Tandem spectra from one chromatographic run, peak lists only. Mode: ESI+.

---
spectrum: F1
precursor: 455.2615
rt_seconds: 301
mzs: [121.100, 203.154, 239.124, 295.150, 298.146, 319.124, 327.968, 428.845, 449.861, 455.261]
intensities: [18, 18, 26, 21, 23, 18, 18, 20, 21, 100]

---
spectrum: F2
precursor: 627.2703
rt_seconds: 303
mzs: [227.061, 227.126, 228.138, 338.196, 445.697, 453.167, 457.176, 591.317, 625.340, 627.272]
intensities: [46, 45, 26, 26, 31, 27, 28, 30, 28, 100]

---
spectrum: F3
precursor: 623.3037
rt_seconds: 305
mzs: [139.074, 197.173, 244.148, 293.143, 301.169, 435.198, 437.213, 438.228, 621.378, 623.306]
intensities: [16, 12, 11, 10, 11, 14, 20, 11, 11, 100]

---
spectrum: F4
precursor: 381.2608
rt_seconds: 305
mzs: [99.079, 123.080, 133.071, 213.108, 268.158, 338.701, 363.254, 363.683, 364.257, 381.262]
intensities: [16, 17, 14, 14, 16, 15, 15, 19, 18, 100]

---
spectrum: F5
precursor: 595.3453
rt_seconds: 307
mzs: [370.203, 387.236, 409.219, 437.210, 557.346, 558.331, 592.341, 593.312, 593.331, 595.351]
intensities: [39, 50, 88, 36, 42, 42, 38, 42, 73, 100]

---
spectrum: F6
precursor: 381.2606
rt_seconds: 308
mzs: [111.046, 153.007, 172.003, 191.110, 218.898, 263.072, 265.108, 268.158, 379.212, 381.262]
intensities: [12, 12, 15, 14, 17, 14, 14, 14, 16, 100]

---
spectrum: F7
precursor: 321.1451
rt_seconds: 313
mzs: [97.105, 123.118, 125.097, 153.024, 183.032, 193.122, 245.069, 277.135, 285.165, 321.148]
intensities: [27, 27, 45, 24, 27, 25, 27, 28, 30, 100]

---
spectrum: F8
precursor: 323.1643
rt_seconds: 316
mzs: [123.109, 151.079, 176.083, 234.192, 238.094, 248.126, 266.108, 307.189, 321.205, 323.166]
intensities: [17, 19, 30, 19, 19, 18, 19, 18, 51, 100]

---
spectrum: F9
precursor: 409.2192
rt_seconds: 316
mzs: [97.109, 195.090, 281.149, 293.176, 305.206, 311.174, 388.211, 402.753, 407.241, 409.216]
intensities: [24, 24, 23, 24, 21, 22, 25, 25, 27, 100]

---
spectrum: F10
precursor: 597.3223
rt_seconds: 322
mzs: [162.963, 245.114, 247.148, 266.182, 395.239, 524.135, 539.340, 544.235, 595.314, 597.328]
intensities: [17, 17, 18, 20, 18, 19, 20, 21, 27, 100]

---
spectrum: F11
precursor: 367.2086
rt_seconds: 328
mzs: [95.051, 186.105, 199.096, 303.243, 313.214, 336.159, 365.128, 365.154, 365.189, 367.207]
intensities: [15, 19, 23, 17, 18, 25, 17, 19, 19, 100]

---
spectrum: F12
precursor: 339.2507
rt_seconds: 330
mzs: [151.077, 167.066, 174.130, 209.121, 241.027, 256.106, 299.051, 323.260, 337.072, 337.101]
intensities: [34, 35, 46, 41, 39, 51, 37, 39, 100, 48]

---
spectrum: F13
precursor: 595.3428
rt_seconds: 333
mzs: [179.141, 209.116, 274.133, 411.229, 412.192, 576.782, 577.334, 593.328, 593.377, 595.345]
intensities: [23, 24, 25, 24, 26, 22, 27, 21, 28, 100]

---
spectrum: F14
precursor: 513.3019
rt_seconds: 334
mzs: [107.078, 128.113, 247.119, 273.164, 353.157, 380.120, 467.257, 468.275, 511.335, 513.299]
intensities: [32, 33, 31, 30, 30, 32, 94, 73, 34, 100]

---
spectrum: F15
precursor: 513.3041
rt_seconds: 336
mzs: [211.122, 274.162, 279.227, 359.204, 467.261, 468.268, 495.176, 511.279, 511.344, 513.302]
intensities: [29, 29, 34, 33, 50, 33, 38, 38, 72, 100]

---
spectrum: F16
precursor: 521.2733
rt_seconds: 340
mzs: [121.098, 136.917, 189.111, 323.189, 346.211, 405.683, 498.496, 513.344, 519.286, 521.271]
intensities: [25, 25, 29, 35, 24, 23, 25, 26, 24, 100]

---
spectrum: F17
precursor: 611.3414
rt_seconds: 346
mzs: [133.090, 149.132, 154.110, 437.245, 524.286, 549.227, 608.356, 608.849, 609.351, 611.341]
intensities: [17, 12, 15, 17, 13, 14, 21, 12, 17, 100]

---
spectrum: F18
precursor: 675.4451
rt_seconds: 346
mzs: [207.136, 298.174, 375.166, 419.261, 447.279, 498.252, 501.319, 533.317, 659.727, 673.415]
intensities: [60, 58, 56, 65, 58, 74, 60, 58, 56, 100]

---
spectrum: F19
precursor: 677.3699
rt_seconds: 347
mzs: [194.059, 293.089, 331.212, 335.178, 431.207, 438.324, 517.324, 573.378, 613.394, 677.371]
intensities: [38, 29, 29, 28, 29, 33, 30, 29, 28, 100]

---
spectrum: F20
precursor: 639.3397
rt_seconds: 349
mzs: [99.087, 161.120, 300.054, 309.216, 450.097, 452.282, 623.332, 633.852, 637.364, 639.337]
intensities: [13, 14, 14, 13, 17, 13, 13, 14, 20, 100]

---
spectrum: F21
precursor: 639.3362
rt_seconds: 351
mzs: [125.087, 155.140, 247.110, 337.102, 435.306, 532.958, 603.382, 636.344, 637.394, 639.335]
intensities: [17, 18, 20, 27, 18, 20, 20, 26, 26, 100]

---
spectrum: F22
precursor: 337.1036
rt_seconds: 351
mzs: [123.125, 159.081, 159.099, 163.029, 191.110, 289.198, 305.164, 306.090, 335.214, 337.103]
intensities: [24, 20, 21, 24, 19, 21, 21, 23, 32, 100]

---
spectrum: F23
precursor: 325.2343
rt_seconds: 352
mzs: [113.057, 165.034, 175.139, 184.071, 235.152, 261.225, 271.242, 305.143, 307.257, 325.235]
intensities: [19, 12, 12, 15, 18, 14, 18, 15, 12, 100]

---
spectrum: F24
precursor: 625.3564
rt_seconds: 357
mzs: [145.099, 292.135, 313.007, 324.157, 409.216, 437.254, 622.044, 623.365, 623.426, 625.361]
intensities: [16, 16, 15, 18, 34, 29, 20, 30, 16, 100]

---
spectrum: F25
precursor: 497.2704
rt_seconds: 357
mzs: [99.083, 115.114, 139.074, 176.118, 371.223, 396.012, 495.278, 495.303, 495.347, 497.276]
intensities: [29, 30, 24, 26, 28, 30, 41, 28, 24, 100]

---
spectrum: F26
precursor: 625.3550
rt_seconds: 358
mzs: [159.119, 194.106, 217.128, 239.127, 305.199, 465.235, 519.187, 623.381, 623.440, 625.354]
intensities: [9, 9, 10, 11, 9, 10, 9, 17, 12, 100]

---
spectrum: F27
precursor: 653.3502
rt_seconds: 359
mzs: [147.144, 179.079, 211.091, 227.126, 437.209, 465.246, 615.367, 650.393, 651.364, 653.352]
intensities: [7, 7, 9, 11, 12, 17, 7, 8, 8, 100]

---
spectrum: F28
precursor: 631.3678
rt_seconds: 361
mzs: [190.118, 209.127, 227.128, 397.219, 415.231, 443.265, 567.322, 600.884, 613.368, 629.391]
intensities: [34, 33, 100, 67, 49, 75, 38, 32, 37, 38]

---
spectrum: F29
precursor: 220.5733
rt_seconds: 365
mzs: [105.034, 127.107, 161.097, 178.996, 209.061, 215.020, 215.055]
intensities: [100, 5, 23, 24, 30, 17, 18]

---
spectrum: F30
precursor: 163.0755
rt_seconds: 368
mzs: [105.033, 106.039, 125.980, 163.073]
intensities: [100, 18, 18, 93]

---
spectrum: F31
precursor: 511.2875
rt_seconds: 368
mzs: [101.069, 184.125, 197.109, 239.127, 273.165, 295.153, 296.165, 494.321, 509.340, 511.288]
intensities: [10, 9, 10, 14, 21, 30, 10, 12, 10, 100]

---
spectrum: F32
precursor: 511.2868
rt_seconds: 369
mzs: [181.129, 239.124, 265.098, 295.148, 325.036, 456.206, 493.255, 495.358, 502.778, 511.287]
intensities: [10, 19, 11, 11, 14, 10, 11, 9, 11, 100]

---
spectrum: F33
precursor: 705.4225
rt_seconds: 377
mzs: [227.046, 395.211, 401.248, 419.245, 472.353, 685.884, 702.934, 703.354, 703.400, 705.413]
intensities: [30, 28, 28, 37, 33, 33, 36, 34, 31, 100]

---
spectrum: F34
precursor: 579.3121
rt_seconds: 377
mzs: [121.100, 153.088, 202.171, 266.049, 315.167, 473.748, 479.292, 577.332, 577.410, 579.317]
intensities: [29, 27, 26, 26, 27, 25, 25, 31, 31, 100]

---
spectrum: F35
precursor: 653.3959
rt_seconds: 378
mzs: [197.117, 211.070, 239.050, 353.131, 465.305, 609.359, 610.370, 617.856, 651.371, 653.402]
intensities: [12, 12, 14, 12, 15, 18, 14, 12, 16, 100]

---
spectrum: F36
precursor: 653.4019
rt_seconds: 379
mzs: [184.072, 245.137, 327.305, 371.119, 465.301, 519.278, 618.435, 651.390, 651.446, 653.404]
intensities: [24, 14, 14, 13, 29, 19, 15, 29, 23, 100]

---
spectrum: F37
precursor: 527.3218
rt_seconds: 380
mzs: [97.107, 167.111, 188.099, 194.059, 279.121, 281.164, 450.807, 482.723, 507.290, 527.325]
intensities: [23, 22, 31, 26, 21, 24, 24, 27, 25, 100]

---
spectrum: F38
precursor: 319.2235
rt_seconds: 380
mzs: [211.133, 217.057, 227.054, 247.066, 285.242, 299.268, 300.893, 301.145, 317.207, 319.222]
intensities: [33, 24, 22, 17, 25, 18, 25, 22, 42, 100]

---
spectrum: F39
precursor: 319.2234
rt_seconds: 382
mzs: [113.131, 139.083, 149.132, 195.139, 265.260, 279.181, 292.057, 298.046, 319.221]
intensities: [18, 15, 19, 13, 19, 15, 20, 13, 100]

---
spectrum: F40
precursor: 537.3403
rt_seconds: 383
mzs: [89.064, 127.067, 193.084, 291.193, 514.776, 527.012, 534.343, 535.276, 535.347, 537.338]
intensities: [30, 30, 25, 26, 26, 28, 35, 29, 37, 100]

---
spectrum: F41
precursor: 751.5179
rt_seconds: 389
mzs: [183.132, 211.093, 247.129, 357.155, 398.227, 404.775, 484.270, 593.334, 749.454, 751.518]
intensities: [26, 27, 26, 28, 26, 28, 26, 26, 44, 100]

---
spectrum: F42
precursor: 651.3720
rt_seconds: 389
mzs: [131.081, 175.099, 183.121, 257.080, 337.113, 437.217, 486.262, 564.349, 649.452, 649.551]
intensities: [11, 10, 17, 11, 10, 10, 13, 10, 100, 10]

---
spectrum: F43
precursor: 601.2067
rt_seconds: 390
mzs: [171.137, 195.123, 231.067, 233.068, 261.122, 271.118, 364.197, 381.099, 415.256, 601.205]
intensities: [21, 22, 23, 26, 22, 24, 25, 25, 25, 100]

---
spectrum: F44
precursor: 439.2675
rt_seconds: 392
mzs: [99.085, 127.116, 174.094, 239.127, 299.107, 402.210, 411.235, 419.323, 425.322, 439.268]
intensities: [11, 12, 16, 17, 12, 14, 17, 12, 12, 100]

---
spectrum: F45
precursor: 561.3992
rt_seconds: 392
mzs: [97.103, 125.095, 143.072, 243.042, 323.200, 377.117, 407.106, 517.297, 541.391, 561.399]
intensities: [21, 21, 19, 26, 24, 20, 22, 26, 26, 100]

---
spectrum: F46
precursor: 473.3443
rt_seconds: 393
mzs: [119.086, 163.146, 181.119, 213.152, 245.061, 339.189, 414.151, 445.710, 459.530, 473.340]
intensities: [14, 11, 12, 13, 13, 14, 13, 16, 13, 100]

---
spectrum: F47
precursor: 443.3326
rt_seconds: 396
mzs: [97.052, 168.121, 309.206, 314.350, 327.150, 427.362, 435.277, 439.279, 440.842, 443.337]
intensities: [10, 10, 9, 10, 9, 9, 11, 9, 9, 100]

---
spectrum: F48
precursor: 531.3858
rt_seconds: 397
mzs: [125.093, 153.088, 155.108, 159.117, 228.130, 384.188, 386.221, 403.253, 497.324, 531.388]
intensities: [9, 9, 9, 12, 9, 10, 9, 9, 10, 100]

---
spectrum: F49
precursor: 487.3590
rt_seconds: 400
mzs: [111.082, 211.134, 217.125, 279.167, 293.202, 313.266, 323.265, 329.192, 485.291, 487.360]
intensities: [8, 12, 8, 9, 8, 11, 8, 10, 11, 100]

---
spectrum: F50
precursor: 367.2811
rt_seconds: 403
mzs: [135.108, 165.090, 197.120, 263.072, 305.178, 331.295, 333.259, 351.292, 365.251, 367.280]
intensities: [21, 18, 9, 9, 10, 11, 13, 12, 11, 100]

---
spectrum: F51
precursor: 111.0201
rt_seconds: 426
mzs: [79.020, 92.949, 99.014, 100.957]
intensities: [100, 79, 92, 53]

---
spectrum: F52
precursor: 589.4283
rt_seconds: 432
mzs: [97.103, 194.995, 201.163, 215.131, 221.142, 273.170, 347.220, 400.286, 412.389, 589.426]
intensities: [12, 12, 14, 12, 13, 10, 11, 12, 14, 100]

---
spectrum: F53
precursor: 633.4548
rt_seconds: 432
mzs: [173.078, 217.145, 225.168, 301.138, 304.270, 340.679, 428.378, 437.398, 444.167, 633.449]
intensities: [34, 28, 33, 29, 27, 37, 30, 26, 30, 100]

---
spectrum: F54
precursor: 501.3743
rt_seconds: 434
mzs: [109.105, 176.022, 209.133, 289.137, 315.181, 321.180, 327.305, 355.278, 414.212, 501.379]
intensities: [15, 16, 14, 14, 14, 14, 15, 14, 14, 100]

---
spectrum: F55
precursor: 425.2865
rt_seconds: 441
mzs: [124.083, 227.087, 243.066, 263.793, 285.818, 301.214, 339.251, 360.160, 369.299, 425.287]
intensities: [5, 5, 5, 4, 5, 5, 6, 4, 5, 100]

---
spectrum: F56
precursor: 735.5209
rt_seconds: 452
mzs: [173.160, 179.146, 184.074, 191.066, 218.153, 363.235, 517.369, 595.348, 733.370, 735.523]
intensities: [8, 6, 8, 7, 7, 7, 8, 8, 8, 100]

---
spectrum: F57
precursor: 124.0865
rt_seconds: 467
mzs: [123.090, 124.034, 124.085]
intensities: [18, 11, 100]

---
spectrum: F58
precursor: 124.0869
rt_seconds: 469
mzs: [123.094, 123.966, 124.088]
intensities: [22, 19, 100]

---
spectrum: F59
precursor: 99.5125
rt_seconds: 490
mzs: [97.001]
intensities: [100]

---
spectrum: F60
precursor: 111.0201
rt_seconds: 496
mzs: [109.147]
intensities: [100]

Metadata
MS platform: maXis
This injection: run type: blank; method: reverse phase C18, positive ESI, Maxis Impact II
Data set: Lululemon clothes study
Keywords: clothes, beauty
